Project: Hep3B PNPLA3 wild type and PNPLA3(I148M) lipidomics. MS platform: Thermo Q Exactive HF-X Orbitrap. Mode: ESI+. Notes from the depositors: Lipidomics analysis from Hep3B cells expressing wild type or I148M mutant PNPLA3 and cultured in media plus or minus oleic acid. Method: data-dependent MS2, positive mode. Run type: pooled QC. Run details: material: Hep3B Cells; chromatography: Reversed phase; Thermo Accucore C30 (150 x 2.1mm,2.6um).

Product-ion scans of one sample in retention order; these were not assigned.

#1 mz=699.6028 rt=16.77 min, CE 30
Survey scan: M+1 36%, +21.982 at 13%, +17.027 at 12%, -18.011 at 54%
m/e abundance
57.929 21
59.901 20
70.005 19
257.093 18
302.787 100
329.977 24
355.299 19
384.325 56
462.278 19
500.551 20

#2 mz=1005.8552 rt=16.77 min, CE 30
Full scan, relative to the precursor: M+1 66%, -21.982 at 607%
m/e abundance
98.045 10
100.890 11
264.190 11
288.892 11
302.789 46
435.055 11
605.932 13
701.183 20
705.587 37
771.407 11
1005.851 100

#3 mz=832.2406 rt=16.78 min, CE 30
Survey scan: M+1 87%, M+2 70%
m/e abundance
184.073 100
239.094 29
239.140 24
299.060 31
302.782 61
302.802 40
355.068 32
436.352 25
599.055 26
667.950 27
701.782 33

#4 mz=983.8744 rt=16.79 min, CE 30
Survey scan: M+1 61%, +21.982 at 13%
m/e abundance
103.047 2
105.070 3
117.070 3
131.086 5
145.101 2
154.158 2
167.174 2
190.794 2
208.053 2
302.781 4
302.801 6
355.299 9
367.300 3
384.325 100
401.352 31
696.669 3
701.583 4
790.909 2

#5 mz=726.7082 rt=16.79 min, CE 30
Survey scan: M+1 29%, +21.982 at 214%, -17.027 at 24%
m/e abundance
57.934 37
131.086 37
286.212 41
300.746 48
302.783 100
302.802 86
376.155 44
381.383 90
384.325 65
385.330 89
428.522 43
645.623 78

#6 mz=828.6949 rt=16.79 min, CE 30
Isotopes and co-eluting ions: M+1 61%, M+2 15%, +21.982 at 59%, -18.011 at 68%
m/e abundance
184.073 100
233.891 10
245.150 8
252.267 13
264.268 67
302.788 31
377.963 8
377.991 8
416.322 8
464.233 9
471.820 9
701.649 11

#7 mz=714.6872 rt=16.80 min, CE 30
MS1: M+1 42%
m/e abundance
50.054 20
265.017 19
302.786 34
386.341 100
403.261 22
434.409 26
455.927 21
593.987 22
667.334 27

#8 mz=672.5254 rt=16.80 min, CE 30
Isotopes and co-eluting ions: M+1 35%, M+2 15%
m/e abundance
50.020 43
89.060 100
117.097 55
133.086 76
310.358 52
590.219 51
614.179 57
619.588 52

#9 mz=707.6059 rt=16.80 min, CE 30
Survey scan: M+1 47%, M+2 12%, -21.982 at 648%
m/e abundance
87.908 10
184.073 13
211.142 100
302.787 22
351.100 11
399.992 12
447.316 10
471.862 11
707.605 96

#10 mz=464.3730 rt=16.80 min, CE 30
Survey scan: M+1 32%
m/e abundance
72.876 14
116.909 14
147.877 15
155.802 14
210.833 15
210.856 100
210.869 62
214.189 18
215.051 17
302.792 50

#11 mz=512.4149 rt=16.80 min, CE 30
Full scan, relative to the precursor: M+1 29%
m/e abundance
61.087 32
89.060 49
132.091 28
133.085 79
175.826 27
214.136 57
214.149 100
264.225 27
312.206 30
375.660 30
414.087 34
479.182 35

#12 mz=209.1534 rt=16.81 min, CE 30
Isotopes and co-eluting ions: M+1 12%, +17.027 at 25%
m/e abundance
54.006 10
57.908 10
73.988 9
149.023 36
149.059 11
149.071 14
161.828 10
191.106 11
209.153 100
